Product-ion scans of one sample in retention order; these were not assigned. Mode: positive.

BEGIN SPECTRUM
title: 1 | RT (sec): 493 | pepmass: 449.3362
59.065	55
162.940	2
222.022	6
410.322	9
419.315	3
419.333	19
419.813	6
420.315	25
428.321	9
428.819	18
449.338	100
END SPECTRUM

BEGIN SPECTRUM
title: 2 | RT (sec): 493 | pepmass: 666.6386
264.267	4
265.250	1
271.241	1
272.246	1
282.280	5
289.251	1
290.254	2
291.261	1
300.291	4
311.292	1
318.301	3
341.304	6
342.308	9
343.309	6
349.345	1
363.289	4
364.293	8
365.294	6
408.381	1
551.496	1
612.597	1
629.542	1
630.548	1
630.615	7
631.552	19
648.626	55
649.564	12
666.635	100
END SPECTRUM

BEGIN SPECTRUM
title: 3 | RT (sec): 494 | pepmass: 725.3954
361.266	11
362.279	24
365.276	13
542.490	31
584.506	13
627.504	8
658.389	13
666.475	20
666.501	6
708.525	9
725.388	100
725.405	55
END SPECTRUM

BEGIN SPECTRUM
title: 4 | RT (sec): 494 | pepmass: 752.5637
91.054	1
184.070	1
253.203	1
269.229	1
294.316	2
307.308	1
361.274	20
361.297	1
364.250	1
389.310	3
392.292	19
479.366	5
484.284	5
493.412	1
577.514	1
611.541	16
627.533	5
694.456	1
734.538	5
734.565	3
752.559	100
END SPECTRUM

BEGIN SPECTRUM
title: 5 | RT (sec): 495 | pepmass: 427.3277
71.089	1
93.071	2
118.920	2
136.933	1
162.949	21
184.069	3
222.020	4
264.267	10
410.191	1
412.326	1
418.313	30
418.341	3
427.328	100
END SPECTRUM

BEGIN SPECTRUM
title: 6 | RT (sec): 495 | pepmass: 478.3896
84.082	5
88.114	91
162.954	14
354.046	7
401.230	4
418.836	37
427.323	33
427.834	66
478.388	100
END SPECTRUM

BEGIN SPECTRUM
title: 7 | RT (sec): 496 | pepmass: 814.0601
86.098	1
125.000	3
184.073	100
252.268	1
264.268	17
265.271	9
282.277	2
614.619	2
615.625	11
617.635	2
632.633	6
633.635	32
650.640	2
651.637	4
795.685	94
796.690	3
811.075	2
END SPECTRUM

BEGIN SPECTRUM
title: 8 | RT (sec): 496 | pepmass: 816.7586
86.098	3
125.001	10
166.063	2
184.073	100
184.857	4
184.963	5
185.076	38
615.626	2
739.614	2
798.690	30
814.097	14
END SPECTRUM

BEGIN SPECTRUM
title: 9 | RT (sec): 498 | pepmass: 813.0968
184.073	13
252.269	3
264.270	33
265.274	2
282.279	3
368.393	1
602.623	2
614.624	15
615.627	3
616.642	3
632.634	47
633.636	11
650.641	6
794.685	100
795.690	29
END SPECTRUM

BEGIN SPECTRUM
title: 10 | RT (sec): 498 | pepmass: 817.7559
86.098	2
125.000	7
184.073	100
185.076	54
186.078	26
740.619	1
799.692	21
815.093	10
END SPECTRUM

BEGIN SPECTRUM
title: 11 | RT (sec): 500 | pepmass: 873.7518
184.073	17
797.686	1
815.696	100
873.747	14
END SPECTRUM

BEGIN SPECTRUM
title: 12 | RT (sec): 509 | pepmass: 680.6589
59.064	6
95.084	1
133.099	1
147.115	2
184.074	3
239.236	1
245.229	2
263.235	8
379.277	2
379.302	1
381.300	3
383.315	67
407.314	100
409.333	3
435.341	2
495.270	12
551.312	3
551.329	11
575.504	99
603.526	5
604.604	3
605.521	1
607.392	16
618.378	7
622.400	3
644.625	1
662.644	6
662.673	2
663.455	67
663.545	2
663.572	1
680.661	49
END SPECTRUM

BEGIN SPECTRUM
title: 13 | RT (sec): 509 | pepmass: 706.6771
59.063	12
184.073	4
262.253	1
407.315	1
601.502	1
612.616	1
630.614	4
650.510	1
704.437	1
706.679	100
END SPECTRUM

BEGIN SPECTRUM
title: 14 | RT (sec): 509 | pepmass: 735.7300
88.114	33
125.000	3
184.074	89
185.077	15
262.255	4
630.617	24
648.625	9
735.730	100
END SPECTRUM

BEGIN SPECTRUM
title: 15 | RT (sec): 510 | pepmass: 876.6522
184.074	27
691.643	2
735.626	100
817.702	3
818.611	2
818.698	30
END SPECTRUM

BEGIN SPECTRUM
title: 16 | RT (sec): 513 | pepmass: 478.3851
88.113	100
162.950	2
401.217	3
418.333	2
427.829	4
443.265	3
461.272	2
478.390	66
END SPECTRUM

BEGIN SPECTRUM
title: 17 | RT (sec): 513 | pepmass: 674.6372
250.254	3
262.253	32
264.269	4
280.264	3
290.286	1
313.254	2
387.290	5
389.304	1
626.621	2
638.619	10
639.575	4
656.631	100
657.581	13
674.638	38
END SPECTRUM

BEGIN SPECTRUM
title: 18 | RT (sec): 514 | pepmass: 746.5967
184.073	13
432.350	14
450.368	1
492.371	1
605.547	4
668.562	2
686.565	1
744.240	1
746.600	100
END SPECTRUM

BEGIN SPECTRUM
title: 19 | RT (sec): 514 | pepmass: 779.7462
86.098	3
132.077	2
132.114	1
132.139	100
184.073	21
185.077	3
186.080	2
221.048	3
222.045	2
237.035	2
386.285	2
387.297	1
461.295	3
462.293	1
473.333	4
551.509	1
606.549	2
627.543	2
630.621	1
638.513	4
638.555	5
671.622	1
721.562	1
721.594	5
726.456	1
726.630	1
744.622	26
762.628	4
773.365	2
END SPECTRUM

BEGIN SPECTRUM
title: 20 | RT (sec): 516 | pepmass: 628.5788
262.253	2
285.247	1
299.259	4
313.273	25
327.289	8
341.308	8
342.303	2
355.318	26
369.344	4
383.311	3
383.353	3
411.349	4
439.375	3
467.401	3
593.547	100
611.545	5
611.578	2
END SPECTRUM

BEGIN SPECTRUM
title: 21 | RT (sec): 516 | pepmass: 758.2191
147.064	2
184.073	28
207.030	2
221.084	3
266.995	1
281.051	18
326.966	2
341.018	8
355.071	5
415.035	5
429.088	9
503.108	12
756.135	1
758.219	100
END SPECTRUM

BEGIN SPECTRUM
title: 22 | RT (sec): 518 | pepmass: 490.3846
55.056	1
55.068	1
83.089	13
83.099	2
100.114	77
149.024	3
155.107	2
391.283	7
490.388	100
END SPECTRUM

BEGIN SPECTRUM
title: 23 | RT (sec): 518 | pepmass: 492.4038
60.086	2
60.093	1
100.108	1
100.117	2
102.128	100
149.022	5
251.046	6
307.091	3
307.108	13
363.172	18
369.016	3
391.284	3
419.233	21
419.265	3
475.277	9
475.299	11
475.373	3
492.402	62
END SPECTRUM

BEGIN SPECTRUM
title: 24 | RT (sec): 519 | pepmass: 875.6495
184.072	13
185.081	2
523.468	2
689.638	2
690.642	10
788.618	8
788.666	2
816.616	1
816.680	4
816.704	3
817.707	100
817.785	1
832.585	1
844.678	2
845.664	1
866.532	1
867.063	2
875.651	53
END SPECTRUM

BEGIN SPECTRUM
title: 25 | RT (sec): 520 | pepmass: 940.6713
184.073	12
185.077	1
605.546	1
683.547	1
684.558	2
735.636	1
757.611	10
853.664	1
880.560	1
881.601	13
882.667	1
918.701	1
922.594	1
937.859	1
940.671	100
END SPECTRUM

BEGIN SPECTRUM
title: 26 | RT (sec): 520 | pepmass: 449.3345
59.064	80
224.057	3
350.345	2
419.324	6
419.342	5
420.276	5
428.341	2
428.360	1
428.834	4
431.298	4
449.339	100
END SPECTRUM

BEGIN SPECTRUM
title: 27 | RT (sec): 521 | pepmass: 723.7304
59.063	1
88.114	29
184.074	2
250.252	2
264.268	4
282.282	1
357.286	1
360.253	1
495.255	1
600.606	1
600.619	2
607.384	2
618.585	2
618.616	15
624.638	1
627.534	3
628.504	1
628.539	3
629.533	2
632.615	1
636.628	6
658.375	1
658.419	2
659.406	3
660.422	1
663.450	7
705.599	1
706.494	2
723.729	100
END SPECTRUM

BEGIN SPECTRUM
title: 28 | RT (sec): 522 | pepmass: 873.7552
184.073	20
185.076	1
786.605	3
797.700	2
814.653	1
815.699	100
856.656	2
END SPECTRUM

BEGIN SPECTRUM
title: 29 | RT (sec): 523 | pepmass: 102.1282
53.004	1
57.076	1
58.070	5
60.048	52
60.085	36
61.071	1
67.993	1
72.083	1
74.100	4
84.083	1
102.130	100
END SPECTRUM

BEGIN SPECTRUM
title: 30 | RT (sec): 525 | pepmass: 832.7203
184.073	18
185.077	5
186.079	3
397.383	1
649.519	1
814.703	1
832.719	100
END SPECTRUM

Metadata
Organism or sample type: Mus musculus
Material: kidney
Health: control
Genotype: db/m
Enos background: +/+
Study: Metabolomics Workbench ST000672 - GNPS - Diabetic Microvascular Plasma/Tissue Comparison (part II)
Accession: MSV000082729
